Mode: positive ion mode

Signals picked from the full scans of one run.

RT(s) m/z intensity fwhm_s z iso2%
637 497.297 5.3e0 2 - -
637 156.967 7.9e0 5 - -
638 140.999 1.9e1 10 - -
638 520.284 2.5e1 4 - -
638 114.975 8.1e0 6 - -
639 166.999 3.0e0 4 - -
639 336.275 8.1e0 3 - -
639 142.996 8.1e0 6 - -
640 339.276 3.0e0 4 - -
641 100.509 3.2e1 28 - -
641 112.963 1.6e1 9 - -
641 258.891 9.1e0 5 - -
641 126.961 5.1e0 4 - -
642 139.989 2.6e1 7 - -
642 102.037 5.1e0 5 - -
642 102.090 4.1e0 8 - -
642 170.994 2.0e0 5 - -
642 476.288 3.0e1 8 - -
642 241.888 2.1e1 4 - -
643 130.968 3.6e1 7 - -
643 101.505 6.1e0 6 - -
644 775.439 5.1e0 4 - -
644 111.987 1.4e1 11 - -
644 159.971 1.2e1 3 - -
644 116.966 3.0e0 2 - -
645 595.294 7.1e0 4 - -
645 160.976 4.1e0 4 - -
645 128.958 3.3e1 4 - -
646 143.966 1.9e1 6 - -
646 677.401 4.7e0 2 - -
646 571.249 3.0e0 4 - -
646 208.953 3.0e0 6 - -
646 182.192 3.0e0 4 - -
646 140.999 1.5e1 4 - -
646 242.878 4.1e0 4 - -
647 111.524 2.2e1 6 - -
647 167.989 3.0e0 5 - -
647 102.039 2.0e0 3 - -
647 102.513 2.0e0 3 - -
647 699.364 1.4e1 6 - -
647 407.178 3.0e0 5 - -
648 110.520 1.1e1 2 - -
648 181.009 2.0e0 3 - -
649 127.978 2.0e0 3 - -
649 101.071 9.1e0 7 - -
649 102.092 3.0e0 7 - -
650 182.982 2.1e1 7 - -
650 112.519 1.7e1 11 - -
650 169.977 1.3e1 3 - -
650 171.149 5.1e0 4 - -
650 116.975 3.0e0 6 - -
651 113.017 1.9e1 8 - -
651 100.012 1.1e1 6 - -
651 101.508 9.1e0 4 - -
651 258.910 8.1e0 4 - -
651 137.969 5.1e0 4 - -
651 115.967 2.2e1 29 - -
652 176.968 3.0e0 7 - -
652 110.520 6.1e0 7 - -
652 127.966 2.0e0 4 - -
653 476.290 3.1e1 3 - -
654 140.999 1.1e1 5 - -
654 157.083 2.0e0 6 - -
655 278.227 1.8e1 9 - -
655 101.015 4.1e0 4 - -
656 169.979 1.2e1 5 - -
656 102.128 5.1e0 4 - -
656 242.888 4.1e0 5 - -
656 241.891 1.8e1 3 - -
656 101.969 3.0e0 6 - -
657 467.111 8.1e0 4 - -
657 102.512 3.0e0 5 - -
657 142.991 9.1e0 4 - -
658 505.265 2.8e1 5 - -
658 112.520 1.2e1 8 - -
658 101.507 7.1e0 5 - -
658 300.984 4.1e0 5 - -
658 143.960 2.1e1 5 - -
658 109.520 5.1e0 2 - -
659 146.979 5.1e0 5 - -
659 102.084 3.0e0 5 - -
659 139.989 3.3e1 6 - -
659 113.015 1.5e1 8 - -
660 155.983 8.1e0 2 - -
660 114.972 1.5e1 3 - -
661 100.511 3.1e1 15 - -
661 278.222 1.3e1 5 - -
661 159.975 1.0e1 6 - -
661 140.961 9.2e0 4 - -
661 153.993 6.1e0 4 - -
661 128.956 3.3e1 5 - -
661 130.014 6.1e0 3 - -
661 661.103 4.1e0 4 - -
661 147.935 3.0e0 3 - -
662 140.997 1.6e1 3 - -
662 109.027 4.5e0 3 - -
663 143.963 2.3e1 9 - -
663 117.959 1.0e1 3 - -
663 114.020 9.1e0 7 - -
663 142.992 8.1e0 3 - -
663 139.022 4.1e0 3 - -
663 147.968 6.1e0 4 - -
664 186.961 3.9e1 7 - -
664 479.302 2.5e1 6 - -
664 337.282 1.3e1 4 - -
664 110.515 3.0e0 6 - -
665 111.523 2.5e1 37 - -
666 130.969 2.9e1 13 - -
666 558.171 1.4e1 5 - -
666 102.098 6.1e0 3 - -
666 154.997 1.5e1 5 - -
666 469.245 9.1e0 7 - -
666 166.987 3.0e0 3 - -
667 114.973 7.1e0 6 - -
667 263.239 5.1e0 3 - -
667 149.971 4.1e0 3 - -
667 110.519 1.0e1 5 - -
667 117.963 9.1e0 3 - -
667 171.992 5.9e0 4 - -
667 239.889 3.0e0 4 - -
668 258.892 1.0e1 2 - -
668 145.934 7.4e0 4 - -
668 488.247 7.1e0 4 - -
668 184.989 2.6e1 14 - -
669 480.299 7.1e0 3 1 -
669 138.976 5.1e0 3 - -
669 186.962 3.6e1 4 - -
669 139.991 3.2e1 6 - -
669 114.022 6.1e0 4 - -
670 140.954 7.1e0 4 - -
670 277.221 3.5e1 3 - -
670 159.968 1.2e1 3 - -
671 334.249 1.6e1 7 - -
671 156.970 5.9e0 6 - -
671 274.853 5.1e0 3 - -
671 579.290 3.7e1 13 - -
671 561.278 1.3e1 4 - -
672 159.974 1.0e1 8 - -
672 479.309 1.9e1 5 - -
672 115.966 1.6e1 5 - -
672 633.228 8.5e0 3 - -
672 102.095 6.1e0 3 - -
672 183.986 3.0e0 5 - -
673 128.955 3.5e1 21 - -
673 111.984 1.6e1 8 - -
673 568.231 8.1e0 5 - -
673 127.970 3.0e0 5 - -
674 366.387 1.2e1 4 - -
674 149.950 5.1e0 6 - -
674 353.274 3.4e1 11 - -
674 159.974 1.0e1 8 - -
674 117.966 7.1e0 4 - -
674 178.993 7.1e0 6 - -
675 112.522 1.5e1 3 - -
675 144.988 6.5e0 4 - -
675 636.219 4.1e0 3 - -
675 497.320 1.3e1 5 - -
676 101.075 8.1e0 6 - -
676 101.513 4.1e0 3 - -
677 558.175 1.9e1 8 - -
677 114.977 5.1e0 2 - -
677 153.985 1.0e1 3 - -
677 274.864 6.1e0 3 - -
678 243.891 1.3e1 6 - -
679 505.264 2.7e1 11 - -
679 117.958 1.4e1 4 - -
679 101.509 3.0e0 4 - -
679 563.183 7.1e0 6 - -
679 138.975 5.1e0 7 - -
680 488.245 2.0e1 3 - -
680 275.193 5.1e0 3 - -
681 184.985 2.5e1 3 - -
681 110.521 6.1e0 8 - -
682 113.017 1.7e1 8 - -
682 130.015 7.1e0 5 - -
682 186.965 3.5e1 4 - -
682 111.971 8.8e0 4 - -
683 453.254 7.1e0 9 - -
684 115.971 2.4e1 6 - -
685 142.993 8.8e0 7 - -
685 259.215 6.3e0 5 - -
685 635.209 1.8e1 3 - -
685 141.000 1.4e1 8 - -
685 101.067 8.1e0 6 - -
685 114.972 7.4e0 5 - -
685 101.508 5.5e0 6 - -
686 287.637 1.3e1 5 - -
686 113.021 1.3e1 3 - -
686 336.272 1.6e1 4 - -
686 100.012 1.2e1 6 - -
687 184.988 2.7e1 9 - -
687 130.968 2.6e1 9 - -
687 497.320 1.6e1 6 - -
687 632.186 1.1e1 4 - -
687 100.016 9.0e0 6 - -
687 102.131 6.1e0 7 - -
687 144.988 8.1e0 4 - -
689 537.319 3.6e1 4 - -
689 479.302 3.0e1 6 - -
689 488.252 1.3e1 8 - -
690 261.226 2.3e1 3 - -
690 112.966 8.8e0 5 - -
690 113.016 1.2e1 6 - -
690 112.962 9.1e0 8 - -
691 571.245 9.1e0 4 - -
691 128.956 3.1e1 9 - -
691 532.366 1.8e1 7 - -
692 337.278 2.8e1 8 - -
692 333.254 2.6e1 4 - -
692 354.281 2.4e1 9 - -
692 568.223 1.1e1 5 - -
692 115.966 2.5e1 11 - -
692 469.250 2.4e1 3 - -
693 487.259 3.9e1 7 - -
693 523.267 8.8e0 4 - -
693 125.967 6.1e0 4 - -
693 592.698 3.0e0 3 - -
693 533.342 6.1e0 5 - -
693 109.019 4.1e0 4 - -
694 142.993 9.7e0 5 - -
694 143.963 2.4e1 21 - -
695 507.278 1.2e1 7 - -
695 126.961 6.2e0 5 - -
695 111.983 1.3e1 8 - -
695 112.967 1.0e1 4 - -
695 126.975 4.5e0 4 - -
696 100.013 1.3e1 6 - -
696 161.972 3.0e0 4 - -
696 280.247 3.0e0 3 - -
696 313.271 2.0e0 4 - -
696 101.512 9.1e0 5 - -
696 527.251 6.1e0 3 - -
697 244.880 3.0e0 3 - -
697 479.306 3.4e1 7 - -
697 158.004 1.3e1 6 - -
698 537.312 1.5e1 3 - -
698 101.072 1.0e1 7 - -
698 560.175 6.1e0 6 - -
698 114.978 1.0e1 4 - -
699 505.270 8.1e0 5 - -
699 139.989 3.6e1 5 - -
699 110.020 3.6e1 66 - -
699 154.996 1.6e1 4 - -
699 489.268 1.5e1 3 - -
700 241.894 1.5e1 4 - -
700 469.245 1.8e1 4 - -
700 538.320 9.1e0 4 - -
700 639.199 5.1e0 2 - -
700 497.300 5.1e0 4 - -
701 143.963 2.8e1 6 - -
702 579.286 1.7e1 5 1 -
702 171.998 7.2e0 8 - -
702 507.282 1.8e1 3 - -
702 279.239 1.7e1 8 - -
702 568.231 7.1e0 5 - -
702 127.969 5.1e0 6 - -
702 594.358 2.0e0 5 - -
703 117.963 9.1e0 5 - -
703 195.991 3.0e0 5 - -
704 111.981 1.5e1 5 - -
704 102.012 4.1e0 5 - -
704 111.717 3.0e0 3 - -
704 115.969 2.5e1 11 - -
704 354.273 1.4e1 4 - -
704 158.001 1.0e1 4 - -
704 366.376 9.1e0 5 - -
704 303.890 3.0e0 4 - -
705 496.352 2.3e1 4 - -
705 156.990 9.2e0 4 - -
705 100.011 9.1e0 7 - -
705 391.306 2.0e0 4 - -
705 140.997 1.6e1 3 - -
705 100.016 1.4e1 7 - -
706 261.227 1.0e1 4 - -
706 142.987 1.2e1 5 - -
706 102.089 3.0e0 4 - -
706 314.920 3.0e0 7 - -
707 144.989 9.1e0 4 - -
707 159.965 8.1e0 11 - -
708 101.506 6.1e0 8 - -
708 114.016 6.1e0 3 - -
708 223.994 1.0e1 4 - -
708 313.909 6.1e0 3 - -
709 169.977 1.2e1 3 - -
709 153.993 9.6e0 6 - -
709 161.984 5.1e0 4 - -
709 112.965 4.7e0 3 - -
710 184.988 2.9e1 2 - -
710 158.006 1.6e1 5 - -
710 459.332 5.1e0 4 - -
711 110.022 3.4e1 3 - -
711 165.987 1.0e1 7 - -
711 586.467 3.0e0 4 - -
711 279.236 1.7e1 3 - -
711 523.278 8.1e0 4 - -
712 579.276 4.1e0 4 - -
712 487.191 3.0e0 5 - -
712 207.034 2.0e0 6 - -
712 528.415 2.3e1 9 - -
712 274.869 7.1e0 3 - -
712 148.966 3.0e0 5 - -
713 149.961 8.1e0 5 - -
713 101.512 7.1e0 3 - -
713 556.451 3.0e0 3 - -
714 313.246 2.3e1 3 - -
714 396.337 2.1e1 4 - -
714 484.393 3.7e1 6 - -
714 137.965 9.1e0 5 - -
714 114.983 4.1e0 4 - -
715 186.973 3.5e1 6 - -
715 313.240 2.3e1 10 - -
715 111.980 1.1e1 4 - -
715 572.448 1.0e1 6 - -
715 284.912 6.1e0 12 - -
715 127.966 3.0e0 6 - -
715 549.357 2.0e0 4 - -
715 207.034 2.0e0 6 - -
715 102.506 5.1e0 5 - -
715 171.156 4.1e0 5 - -
715 242.882 4.1e0 5 - -
716 115.969 2.2e1 8 - -
716 336.292 2.1e1 4 - -
716 322.303 9.1e0 4 - -
716 114.966 7.1e0 4 - -
716 101.075 1.2e1 3 - -
716 140.965 1.0e1 5 - -
716 144.981 9.1e0 4 - -
716 163.998 6.1e0 8 - -
716 159.972 5.4e0 5 - -
716 161.982 5.1e0 3 - -
716 110.528 4.1e0 10 - -
717 445.324 3.0e1 9 - -
717 130.970 2.2e1 7 - -
717 467.354 1.0e1 5 - -
717 247.233 4.1e0 5 - -
717 445.317 3.1e1 7 - -
717 309.214 2.0e0 5 - -
718 410.351 3.6e1 5 - -
718 182.967 1.7e1 3 - -
718 112.348 3.0e0 4 - -
719 115.965 1.8e1 7 - -
719 441.380 1.1e1 5 - -
719 438.391 9.1e0 5 - -
719 336.303 2.9e1 6 - -
719 292.264 5.1e0 6 - -
720 143.962 2.9e1 17 - -
720 528.427 1.7e1 3 - -
720 579.295 1.1e1 3 - -
720 112.522 2.2e1 15 - -
720 183.965 5.3e0 4 - -
721 403.283 2.0e0 7 - -
721 597.311 1.0e1 3 - -
721 586.438 4.1e0 4 - -
721 573.443 3.0e0 3 - -
722 184.990 3.6e1 14 - -
722 241.887 1.8e1 2 - -
722 291.258 1.5e1 5 - -
722 165.988 1.1e1 8 - -
723 184.985 3.4e1 6 - -
723 158.012 8.9e0 5 - -
723 353.311 6.1e0 3 - -
723 124.961 4.1e0 6 - -
723 186.965 2.9e1 6 - -
723 484.385 2.9e1 5 - -
723 396.332 2.4e1 6 - -
723 143.966 2.1e1 4 - -
723 349.297 1.7e1 5 - -
723 102.038 4.1e0 4 - -
723 580.278 3.0e0 5 - -
723 119.963 3.0e0 4 - -
724 410.348 3.2e1 6 - -
724 109.018 7.1e0 3 - -
724 127.969 6.1e0 4 - -
724 146.986 3.0e0 2 - -
724 379.307 2.6e1 2 - -
724 130.967 1.6e1 3 - -
724 459.322 1.0e1 4 - -
725 336.304 2.5e1 5 - -
725 498.390 2.5e1 7 - -
725 113.020 1.7e1 6 - -
725 100.016 1.4e1 10 - -
725 621.390 2.0e0 4 - -
726 424.368 2.1e1 6 - -
726 542.438 5.1e0 3 - -
726 111.985 1.0e1 6 - -
726 503.414 4.1e0 6 - -
727 291.263 9.1e0 9 - -
727 112.517 1.8e1 4 - -
727 130.006 4.1e0 5 - -
727 108.965 3.0e0 6 - -
728 159.974 1.0e1 5 - -
728 126.974 7.1e0 4 - -
728 115.968 2.5e1 17 - -
728 130.969 1.6e1 11 - -
729 357.270 3.6e1 4 - -
729 468.399 1.2e1 9 - -
729 101.505 6.4e0 6 - -
729 269.177 2.0e0 5 - -
730 101.071 8.1e0 6 - -
730 102.509 5.1e0 6 - -
